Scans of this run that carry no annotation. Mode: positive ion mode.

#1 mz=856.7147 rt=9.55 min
184.0702 ... 999
185.0729 ... 110
856.7111 ... 102
854.6709 ... 50
385.2838 ... 39
853.6724 ... 39
286.3073 ... 38
725.5469 ... 38
186.0773 ... 31
793.6391 ... 31

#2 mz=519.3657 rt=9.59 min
461.3563 ... 999
519.3585 ... 839
459.3498 ... 662
460.3430 ... 573
460.3853 ... 491
179.0369 ... 473
517.4135 ... 408
141.1597 ... 402
285.2995 ... 402
348.3814 ... 384

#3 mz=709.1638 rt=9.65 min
184.0706 ... 999
186.0725 ... 188
185.0734 ... 161
707.1633 ... 81
705.4431 ... 63
707.5049 ... 63
313.2622 ... 60
354.3662 ... 49
282.2953 ... 48
231.1349 ... 43

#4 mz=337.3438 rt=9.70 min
190.0676 ... 999
142.1156 ... 959
110.0926 ... 945
115.0488 ... 945
296.2070 ... 918
95.0902 ... 904
173.1044 ... 904
296.3165 ... 864
157.0910 ... 837
88.0774 ... 783

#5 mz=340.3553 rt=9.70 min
340.3552 ... 999
338.3422 ... 117
284.2965 ... 107
184.0770 ... 57
130.1171 ... 51
270.3122 ... 50
116.1058 ... 42
238.2618 ... 37
137.1338 ... 35
225.1482 ... 35

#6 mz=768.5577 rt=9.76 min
184.0723 ... 999
627.5343 ... 948
625.5166 ... 538
628.5403 ... 440
629.5455 ... 324
508.5503 ... 319
341.3045 ... 283
164.0069 ... 219
509.5556 ... 190
330.2769 ... 182

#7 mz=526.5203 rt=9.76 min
283.2614 ... 999
270.2759 ... 822
526.5195 ... 778
523.5918 ... 353
294.3117 ... 283
137.1341 ... 248
284.2672 ... 208
271.2824 ... 184
458.3932 ... 184
121.1016 ... 157

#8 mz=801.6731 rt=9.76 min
184.0720 ... 999
264.2695 ... 187
602.5903 ... 145
620.5942 ... 88
603.5929 ... 72
661.5891 ... 58
621.4670 ... 56
746.4675 ... 50
782.6456 ... 50
185.0774 ... 46

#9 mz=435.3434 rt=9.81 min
214.2554 ... 999
242.2904 ... 886
141.0921 ... 652
210.1788 ... 556
433.2824 ... 547
292.3012 ... 539
251.2276 ... 530
330.2403 ... 530
179.1365 ... 495
194.1358 ... 478

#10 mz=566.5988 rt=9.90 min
563.4379 ... 999
425.4090 ... 883
504.4507 ... 743
510.5470 ... 736
564.5427 ... 728
564.6082 ... 689
282.2740 ... 658
310.3601 ... 635
535.5118 ... 581
505.4589 ... 573

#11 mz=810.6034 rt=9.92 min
184.0719 ... 999
146.9778 ... 132
810.6070 ... 93
185.0754 ... 80
339.2892 ... 56
750.5287 ... 46
807.5537 ... 36
750.4868 ... 32
751.5323 ... 30
629.6610 ... 28

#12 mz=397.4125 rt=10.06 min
395.3479 ... 999
186.2198 ... 761
397.4103 ... 511
394.3543 ... 173
158.1878 ... 161
187.2260 ... 95
338.3469 ... 84
130.1567 ... 78
184.0724 ... 73
214.2490 ... 72

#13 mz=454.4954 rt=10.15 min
454.5009 ... 999
452.5152 ... 925
230.2435 ... 266
436.4906 ... 264
227.2517 ... 230
187.0315 ... 168
226.2021 ... 158
254.2822 ... 155
256.2770 ... 126
258.2751 ... 126

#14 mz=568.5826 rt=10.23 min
530.5320 ... 999
286.3139 ... 724
282.3105 ... 631
566.6243 ... 619
264.2664 ... 602
566.4751 ... 596
531.5170 ... 584
505.4237 ... 543
566.5516 ... 514
520.5736 ... 496

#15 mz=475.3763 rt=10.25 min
190.1260 ... 999
475.3761 ... 999
473.3222 ... 960
165.1304 ... 783
349.1809 ... 774
177.1662 ... 725
165.0563 ... 676
108.0462 ... 656
346.3116 ... 617
135.0885 ... 607

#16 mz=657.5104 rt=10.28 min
657.5045 ... 999
118.0845 ... 295
152.0879 ... 242
654.4791 ... 179
421.4135 ... 166
116.0882 ... 162
132.1018 ... 162
318.2096 ... 160
176.0712 ... 148
151.1252 ... 143

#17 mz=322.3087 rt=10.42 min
322.3083 ... 999
226.1158 ... 106
279.1750 ... 98
149.0739 ... 95
245.1041 ... 95
97.0494 ... 92
236.2073 ... 88
159.0761 ... 85
134.0551 ... 78
284.0591 ... 77

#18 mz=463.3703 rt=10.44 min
243.2912 ... 999
242.2742 ... 631
138.1310 ... 533
111.0412 ... 503
461.4693 ... 481
135.0041 ... 466
428.3465 ... 466
235.2045 ... 458
137.1375 ... 443
331.2886 ... 443

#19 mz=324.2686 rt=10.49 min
324.2717 ... 999
322.3065 ... 303
280.2827 ... 141
284.3243 ... 119
168.1380 ... 108
156.1837 ... 103
140.0618 ... 100
175.0436 ... 98
282.2632 ... 87
126.0358 ... 86

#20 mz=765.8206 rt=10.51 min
480.5152 ... 999
184.0715 ... 291
481.5181 ... 247
164.0086 ... 235
762.5209 ... 133
625.5213 ... 125
508.5543 ... 90
623.4963 ... 76
763.5280 ... 76
763.5660 ... 76

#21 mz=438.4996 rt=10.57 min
438.4995 ... 999
214.2580 ... 59
190.1329 ... 58
186.1844 ... 53
188.1014 ... 49
112.0891 ... 47
382.4003 ... 47
336.3596 ... 47
268.2905 ... 45
380.3970 ... 45

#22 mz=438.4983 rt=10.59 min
438.4995 ... 999
127.1123 ... 103
242.2832 ... 85
214.2480 ... 82
113.0648 ... 77
144.0771 ... 70
171.1170 ... 67
108.0456 ... 63
151.1509 ... 63
170.0873 ... 63

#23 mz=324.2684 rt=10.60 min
324.2712 ... 999
124.0854 ... 107
322.3127 ... 92
286.3207 ... 85
156.0909 ... 84
114.0321 ... 72
142.0636 ... 71
209.1092 ... 70
175.0347 ... 69
107.0498 ... 66

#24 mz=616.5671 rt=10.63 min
325.3170 ... 999
616.5702 ... 929
308.3013 ... 896
336.3234 ... 710
614.5617 ... 495
613.5636 ... 491
307.3027 ... 446
353.3464 ... 425
558.4492 ... 409
354.3413 ... 388

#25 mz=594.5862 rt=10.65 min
264.2676 ... 999
591.5089 ... 334
480.5196 ... 314
592.4981 ... 283
591.4615 ... 260
311.2998 ... 244
265.2693 ... 223
310.3082 ... 220
282.2730 ... 203
325.3216 ... 193

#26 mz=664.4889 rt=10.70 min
530.4191 ... 999
396.3392 ... 475
531.4245 ... 401
397.3461 ... 220
133.0620 ... 162
282.3138 ... 147
512.4165 ... 115
662.6545 ... 108
661.6569 ... 105
119.0823 ... 97

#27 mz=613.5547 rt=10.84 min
613.5552 ... 999
480.5038 ... 404
481.5138 ... 201
315.0445 ... 197
132.0992 ... 189
611.4308 ... 185
336.3197 ... 181
126.1309 ... 175
95.0823 ... 162
111.1169 ... 156

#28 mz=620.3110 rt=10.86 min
521.2233 ... 999
264.2681 ... 928
523.2195 ... 814
618.5901 ... 754
333.0644 ... 616
522.2202 ... 479
617.5484 ... 390
617.4893 ... 325
557.4645 ... 318
308.2908 ... 291

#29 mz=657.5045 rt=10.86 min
657.5050 ... 999
655.6453 ... 222
110.1021 ... 207
130.1546 ... 185
655.5338 ... 182
275.1992 ... 180
602.4761 ... 167
189.1697 ... 165
259.1637 ... 165
520.4862 ... 165

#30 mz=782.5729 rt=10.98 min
184.0718 ... 999
780.5442 ... 199
782.5729 ... 133
597.4659 ... 131
599.5110 ... 114
185.0718 ... 107
479.3691 ... 93
684.6027 ... 87
543.6359 ... 75
120.9573 ... 73

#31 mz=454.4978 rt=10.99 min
454.5009 ... 999
452.5175 ... 787
230.2463 ... 267
254.2847 ... 263
226.2527 ... 187
258.2903 ... 168
282.3156 ... 158
436.4995 ... 154
103.0371 ... 153
256.2955 ... 135

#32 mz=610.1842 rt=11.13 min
355.0680 ... 999
356.0724 ... 378
299.0599 ... 308
281.0518 ... 213
149.0434 ... 207
357.0667 ... 207
285.0077 ... 203
400.9810 ... 194
239.0920 ... 189
415.0335 ... 188

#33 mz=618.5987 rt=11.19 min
618.5930 ... 999
557.4602 ... 915
616.5666 ... 655
325.3141 ... 623
558.4628 ... 563
336.3239 ... 508
308.2901 ... 453
560.4794 ... 436
559.4760 ... 422
353.3472 ... 401

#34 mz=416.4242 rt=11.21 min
416.4196 ... 999
176.0706 ... 110
201.1610 ... 106
108.0419 ... 83
124.0926 ... 79
241.2077 ... 79
327.2942 ... 78
366.4207 ... 78
414.3105 ... 77
181.0701 ... 74

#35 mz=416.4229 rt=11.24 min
416.4233 ... 999
209.1244 ... 112
176.1101 ... 99
95.0889 ... 96
223.1957 ... 93
355.1306 ... 92
281.2115 ... 90
261.2436 ... 89
247.2188 ... 83
144.0800 ... 80

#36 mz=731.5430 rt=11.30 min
731.5428 ... 999
184.0699 ... 767
466.5334 ... 279
132.0986 ... 259
729.6221 ... 236
729.5855 ... 232
467.5412 ... 214
729.7691 ... 203
513.5374 ... 190
671.5345 ... 172

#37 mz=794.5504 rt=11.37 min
132.1001 ... 999
663.4564 ... 896
130.1569 ... 811
607.3922 ... 487
130.0963 ... 395
664.4628 ... 226
551.3266 ... 225
136.0880 ... 219
608.3942 ... 214
552.3276 ... 186

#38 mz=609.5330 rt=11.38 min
609.5334 ... 999
607.5081 ... 372
606.5385 ... 250
482.5247 ... 229
607.5651 ... 226
264.2716 ... 200
510.5676 ... 189
355.0678 ... 181
139.1480 ... 172
283.2827 ... 167

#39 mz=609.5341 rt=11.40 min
609.5356 ... 999
256.2718 ... 210
283.2663 ... 188
606.4662 ... 171
284.2944 ... 167
492.5446 ... 162
221.0816 ... 127
311.3046 ... 127
483.5440 ... 123
607.5538 ... 120

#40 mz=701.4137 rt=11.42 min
701.4197 ... 999
184.0733 ... 894
166.0914 ... 286
132.1005 ... 247
699.5997 ... 238
562.5206 ... 225
165.1029 ... 216
101.8522 ... 164
698.6571 ... 162
151.1425 ... 151

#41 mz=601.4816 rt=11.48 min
601.4806 ... 999
558.5635 ... 197
311.2998 ... 191
599.5224 ... 181
560.4941 ... 160
559.5349 ... 154
216.9200 ... 142
482.5269 ... 123
559.8739 ... 116
109.1063 ... 110

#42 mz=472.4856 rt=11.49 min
472.4837 ... 999
469.5419 ... 437
470.3809 ... 356
358.3249 ... 310
470.5349 ... 212
470.2312 ... 173
109.0918 ... 152
265.0905 ... 148
191.1410 ... 139
106.0508 ... 133

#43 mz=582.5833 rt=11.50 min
582.5763 ... 999
311.2913 ... 263
298.3084 ... 242
254.2806 ... 229
286.3119 ... 205
264.2690 ... 179
580.3568 ... 170
283.2717 ... 168
97.1014 ... 153
367.2956 ... 153

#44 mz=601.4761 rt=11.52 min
601.4767 ... 999
311.2908 ... 450
543.4723 ... 430
559.5540 ... 298
558.5576 ... 291
132.1049 ... 254
504.4946 ... 254
561.5420 ... 250
524.4465 ... 247
162.0499 ... 240

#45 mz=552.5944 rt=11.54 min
550.6171 ... 999
254.2792 ... 721
282.3104 ... 636
492.5451 ... 433
283.3125 ... 397
284.2923 ... 243
286.3034 ... 220
521.5706 ... 218
266.2803 ... 199
268.2927 ... 196

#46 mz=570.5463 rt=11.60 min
311.2909 ... 999
312.2930 ... 381
521.5797 ... 196
283.2572 ... 192
283.3136 ... 146
286.3006 ... 145
388.3448 ... 132
568.4992 ... 113
122.0755 ... 108
287.3113 ... 105

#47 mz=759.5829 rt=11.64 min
184.0714 ... 999
757.6509 ... 127
759.5765 ... 114
185.0740 ... 80
620.5269 ... 56
123.1135 ... 51
480.5568 ... 51
621.5547 ... 49
318.1979 ... 47
617.5764 ... 47

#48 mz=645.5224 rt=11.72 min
585.4681 ... 999
585.5082 ... 778
587.4926 ... 523
643.5895 ... 463
264.2713 ... 454
586.4980 ... 424
585.5269 ... 411
169.1623 ... 385
284.2820 ... 372
585.5382 ... 368

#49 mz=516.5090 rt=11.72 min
514.5286 ... 999
513.5755 ... 324
268.3046 ... 205
270.3092 ... 203
238.1173 ... 160
106.0774 ... 157
458.2510 ... 153
491.3538 ... 153
501.4746 ... 153
179.0663 ... 150

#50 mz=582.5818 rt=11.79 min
582.5782 ... 999
298.3073 ... 388
311.2946 ... 295
264.2631 ... 261
282.3150 ... 241
312.2932 ... 239
521.5789 ... 196
299.3108 ... 170
111.1151 ... 154
485.2346 ... 146

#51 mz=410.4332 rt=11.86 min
158.1508 ... 999
410.4299 ... 960
140.1386 ... 171
107.0479 ... 152
119.0881 ... 149
298.3068 ... 140
159.1563 ... 121
172.1656 ... 113
186.1831 ... 105
343.3237 ... 105

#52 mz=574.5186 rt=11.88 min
574.5189 ... 999
312.2995 ... 555
536.5751 ... 350
311.2864 ... 234
572.5494 ... 165
572.5077 ... 158
571.5262 ... 144
517.5552 ... 128
572.6231 ... 121
513.5199 ... 106

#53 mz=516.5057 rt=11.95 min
514.5222 ... 999
516.5098 ... 273
270.3155 ... 230
385.1291 ... 178
513.5639 ... 168
273.1074 ... 155
123.0374 ... 152
194.0917 ... 152
299.0347 ... 148
512.0771 ... 148

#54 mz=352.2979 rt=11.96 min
352.2962 ... 999
264.2510 ... 150
161.1297 ... 146
127.1505 ... 139
293.1647 ... 136
126.0545 ... 134
165.1057 ... 134
196.0742 ... 134
121.1002 ... 129
124.9921 ... 125

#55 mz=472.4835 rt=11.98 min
472.4833 ... 999
470.3323 ... 138
102.0902 ... 124
139.1145 ... 118
189.1204 ... 100
239.1456 ... 98
104.9704 ... 92
111.0814 ... 92
132.1031 ... 87
354.1710 ... 84

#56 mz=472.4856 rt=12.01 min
472.4843 ... 999
469.3254 ... 155
172.1099 ... 124
432.3003 ... 124
123.0384 ... 118
470.4452 ... 117
158.9633 ... 111
132.1012 ... 109
116.1070 ... 103
241.2631 ... 103

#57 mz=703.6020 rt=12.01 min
184.0697 ... 999
166.0991 ... 288
701.5804 ... 277
641.5618 ... 200
167.0994 ... 150
643.5822 ... 125
185.0736 ... 108
174.1449 ... 104
568.4306 ... 99
221.2268 ... 98

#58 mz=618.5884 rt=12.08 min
618.5906 ... 999
124.0871 ... 266
559.5070 ... 246
615.5822 ... 180
296.3352 ... 161
560.4933 ... 161
380.3180 ... 152
264.2628 ... 149
615.4910 ... 149
107.0842 ... 143

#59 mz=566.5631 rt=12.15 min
311.2879 ... 999
282.3076 ... 331
284.2943 ... 260
520.5670 ... 256
564.5945 ... 239
564.5222 ... 233
254.2755 ... 199
521.5828 ... 194
283.3153 ... 179
286.3005 ... 175

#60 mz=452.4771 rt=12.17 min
452.4770 ... 999
228.2256 ... 282
280.3007 ... 126
215.2157 ... 125
200.2023 ... 119
410.2863 ... 119
133.0941 ... 117
395.3803 ... 117
312.3367 ... 112
256.2574 ... 110

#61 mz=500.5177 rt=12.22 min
500.5244 ... 999
497.5642 ... 744
498.5677 ... 584
165.1046 ... 190
269.3090 ... 176
111.1213 ... 160
266.2803 ... 148
286.3042 ... 146
306.0812 ... 141
244.2833 ... 125

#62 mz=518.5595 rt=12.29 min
518.5647 ... 999
516.5337 ... 481
270.3143 ... 266
122.1083 ... 232
148.1143 ... 229
113.1361 ... 220
135.0028 ... 188
266.2802 ... 188
502.5032 ... 188
320.2828 ... 185

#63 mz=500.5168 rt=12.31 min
497.5677 ... 999
500.5202 ... 969
498.5830 ... 288
290.2513 ... 119
254.2842 ... 113
479.5309 ... 108
305.1642 ... 107
465.5330 ... 99
256.3161 ... 96
455.3482 ... 95

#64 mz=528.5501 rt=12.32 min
528.5427 ... 999
525.4898 ... 237
525.6162 ... 220
526.6024 ... 213
148.1171 ... 165
525.2893 ... 155
470.5003 ... 144
483.4120 ... 141
217.0673 ... 139
420.9847 ... 139

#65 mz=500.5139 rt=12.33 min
497.5732 ... 999
500.5126 ... 782
498.5637 ... 249
313.1736 ... 97
162.0502 ... 89
497.2970 ... 87
237.1114 ... 86
497.6694 ... 86
124.0890 ... 83
106.0586 ... 82

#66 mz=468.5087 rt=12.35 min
466.5333 ... 999
468.5054 ... 509
244.2617 ... 146
255.2870 ... 143
266.2785 ... 137
184.1754 ... 117
157.1595 ... 110
258.2623 ... 103
295.1533 ... 101
241.2771 ... 100

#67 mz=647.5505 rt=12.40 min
264.2644 ... 999
645.5136 ... 784
647.5425 ... 583
282.2725 ... 378
587.5211 ... 357
265.2700 ... 235
589.5402 ... 184
368.3926 ... 180
252.2646 ... 168
585.4981 ... 168

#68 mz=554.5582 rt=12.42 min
554.5577 ... 999
254.2779 ... 665
282.3122 ... 501
492.5422 ... 356
493.5540 ... 282
507.5632 ... 262
551.5942 ... 185
283.3132 ... 182
240.2644 ... 177
552.5389 ... 172

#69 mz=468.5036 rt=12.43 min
466.5270 ... 999
468.5079 ... 561
244.2594 ... 223
157.1562 ... 178
226.2440 ... 161
465.4766 ... 140
258.2683 ... 131
268.3061 ... 131
273.1766 ... 129
449.9282 ... 112

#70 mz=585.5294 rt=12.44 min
585.5311 ... 999
308.2887 ... 966
583.5798 ... 445
325.3151 ... 384
582.5740 ... 362
298.3022 ... 350
307.3115 ... 251
299.3099 ... 182
311.2890 ... 182
312.2917 ... 126

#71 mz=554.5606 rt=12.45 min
282.3108 ... 999
554.5602 ... 859
494.5567 ... 634
534.5563 ... 402
506.5618 ... 340
283.3128 ... 324
552.6046 ... 311
254.2784 ... 217
296.3337 ... 210
493.5415 ... 183

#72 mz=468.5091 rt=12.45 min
468.5114 ... 999
466.5322 ... 857
226.2536 ... 236
254.2771 ... 219
259.2857 ... 215
450.5088 ... 191
172.1610 ... 123
193.0053 ... 120
270.3065 ... 118
281.3098 ... 112

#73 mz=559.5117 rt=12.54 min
559.5099 ... 999
557.5700 ... 376
556.5829 ... 323
299.2941 ... 208
307.3080 ... 186
308.2911 ... 170
282.2729 ... 168
557.4786 ... 152
194.1311 ... 150
135.1106 ... 128

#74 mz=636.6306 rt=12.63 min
264.2658 ... 999
252.2612 ... 374
634.6200 ... 202
250.2547 ... 193
282.3108 ... 182
621.6831 ... 170
265.2697 ... 157
633.5197 ... 157
282.2766 ... 143
494.5635 ... 133

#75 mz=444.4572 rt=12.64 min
444.4525 ... 999
226.9631 ... 142
295.1524 ... 122
335.3058 ... 122
227.1848 ... 120
124.1194 ... 118
237.1009 ... 111
407.3511 ... 101
401.1836 ... 89
122.0880 ... 81

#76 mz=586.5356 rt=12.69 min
308.2897 ... 999
325.3170 ... 618
307.3044 ... 302
586.5280 ... 236
584.6095 ... 142
309.2938 ... 119
286.3090 ... 72
310.2905 ... 58
104.9922 ... 50
175.1390 ... 48

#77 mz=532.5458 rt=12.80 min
532.5439 ... 999
529.5515 ... 437
284.2921 ... 338
293.2524 ... 180
530.5146 ... 127
132.1063 ... 123
252.0917 ... 121
257.1162 ... 117
358.1318 ... 117
449.4680 ... 117

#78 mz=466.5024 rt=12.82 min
466.5038 ... 999
464.4735 ... 254
312.3319 ... 221
258.2808 ... 180
280.2967 ... 132
112.1260 ... 117
451.5081 ... 114
240.2683 ... 112
405.2403 ... 109
358.1620 ... 107

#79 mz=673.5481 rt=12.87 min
613.5532 ... 999
617.5224 ... 961
614.5361 ... 876
494.5531 ... 867
153.1008 ... 858
615.5452 ... 811
349.0839 ... 622
180.1003 ... 613
157.0941 ... 584
266.2705 ... 547

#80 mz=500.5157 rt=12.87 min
497.5775 ... 999
500.5189 ... 889
498.5776 ... 340
133.0994 ... 110
176.1233 ... 99
123.0716 ... 95
386.7847 ... 95
497.9293 ... 95
216.1716 ... 92
205.1447 ... 81

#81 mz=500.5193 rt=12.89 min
497.5708 ... 999
500.5204 ... 765
498.5691 ... 218
254.2832 ... 195
123.1140 ... 132
427.1922 ... 119
286.3018 ... 116
260.1054 ... 109
140.0363 ... 107
196.1715 ... 107

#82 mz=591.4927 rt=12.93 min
308.2901 ... 999
591.4919 ... 419
325.3163 ... 297
309.2940 ... 276
312.3328 ... 240
307.3036 ... 237
264.2669 ... 216
588.5285 ... 193
326.3272 ... 165
310.3045 ... 148

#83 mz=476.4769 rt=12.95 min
476.4824 ... 999
156.0707 ... 166
373.2268 ... 157
407.1710 ... 142
166.0935 ... 133
185.0494 ... 129
97.0774 ... 124
124.0892 ... 124
172.1102 ... 124
227.2187 ... 124

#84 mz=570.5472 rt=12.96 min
311.2904 ... 999
570.5509 ... 339
312.2931 ... 212
568.5678 ... 173
240.2307 ... 162
155.0721 ... 150
265.2704 ... 148
264.2578 ... 142
240.2693 ... 140
117.1136 ... 127

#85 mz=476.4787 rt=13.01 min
476.4815 ... 999
125.0937 ... 195
319.1913 ... 175
473.3579 ... 160
124.0924 ... 157
193.0837 ... 157
474.4648 ... 137
121.1012 ... 133
293.2046 ... 120
474.3767 ... 117

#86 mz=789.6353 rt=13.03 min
184.0720 ... 999
787.6208 ... 520
494.5677 ... 515
789.6353 ... 333
109.0693 ... 242
495.3958 ... 236
787.7334 ... 224
553.2863 ... 197
136.9409 ... 188
141.1673 ... 173

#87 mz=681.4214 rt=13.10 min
681.4133 ... 999
383.1352 ... 514
381.1339 ... 510
147.1169 ... 306
617.5142 ... 302
325.0694 ... 226
482.5363 ... 226
382.1431 ... 217
205.1642 ... 210
121.1033 ... 172

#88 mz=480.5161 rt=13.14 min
254.2828 ... 999
280.2953 ... 890
312.3199 ... 798
112.1129 ... 729
480.5180 ... 628
313.3243 ... 580
240.2741 ... 567
258.2654 ... 414
478.4995 ... 371
257.2756 ... 349

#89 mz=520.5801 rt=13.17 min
520.5782 ... 999
270.3089 ... 222
518.5576 ... 188
264.2701 ... 121
309.2020 ... 110
271.3149 ... 101
349.2437 ... 89
180.1110 ... 83
503.0440 ... 82
176.0680 ... 79

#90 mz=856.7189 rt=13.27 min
184.0722 ... 999
856.7128 ... 110
185.0740 ... 102
854.6653 ... 81
578.5241 ... 60
853.6637 ... 50
579.5297 ... 46
205.1078 ... 42
671.6308 ... 42
104.1094 ... 39

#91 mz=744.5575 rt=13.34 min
184.0716 ... 999
603.5263 ... 451
605.5497 ... 302
604.5419 ... 164
601.5076 ... 160
268.2696 ... 143
606.5591 ... 120
602.5406 ... 101
335.2727 ... 100
151.1528 ... 98

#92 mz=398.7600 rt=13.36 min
337.2058 ... 999
319.1927 ... 748
339.2172 ... 655
320.2017 ... 431
357.2237 ... 426
184.0706 ... 381
321.2162 ... 369
264.2673 ... 325
226.9330 ... 268
124.9947 ... 224

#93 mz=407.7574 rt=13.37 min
184.0710 ... 999
264.2679 ... 709
355.1964 ... 362
335.1664 ... 314
336.1643 ... 261
331.2144 ... 232
313.2001 ... 212
296.1962 ... 210
204.8860 ... 206
333.1508 ... 197

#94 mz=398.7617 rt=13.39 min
337.2032 ... 999
319.1945 ... 774
339.2210 ... 561
338.2027 ... 370
320.2003 ... 319
184.0737 ... 307
357.2487 ... 276
355.2088 ... 267
295.1922 ... 254
321.2120 ... 242

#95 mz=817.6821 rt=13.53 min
184.0733 ... 999
185.0705 ... 132
224.0459 ... 132
204.0867 ... 130
512.9050 ... 130
134.0390 ... 122
499.3762 ... 114
208.0075 ... 98
252.2610 ... 92
671.7642 ... 86

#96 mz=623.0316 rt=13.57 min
623.0345 ... 999
415.9738 ... 736
558.0170 ... 479
459.8790 ... 451
552.0659 ... 451
264.2728 ... 409
140.1463 ... 389
434.4028 ... 381
458.9671 ... 381
619.0395 ... 381

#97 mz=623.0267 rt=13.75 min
623.0341 ... 999
540.0031 ... 397
415.9680 ... 248
524.4178 ... 241
436.9833 ... 217
115.0363 ... 214
509.4888 ... 214
319.8948 ... 207
248.9753 ... 204
176.0545 ... 197

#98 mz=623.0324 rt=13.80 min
623.0355 ... 999
540.0159 ... 651
233.0858 ... 240
434.8083 ... 222
621.4695 ... 215
456.0008 ... 200
144.9498 ... 196
557.9988 ... 196
217.0636 ... 185
308.8240 ... 185

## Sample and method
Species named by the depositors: Homo sapiens
Mass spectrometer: maXis
Run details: dose: pH 7
Study: WinCF pH Experiment Dec 2015
MassIVE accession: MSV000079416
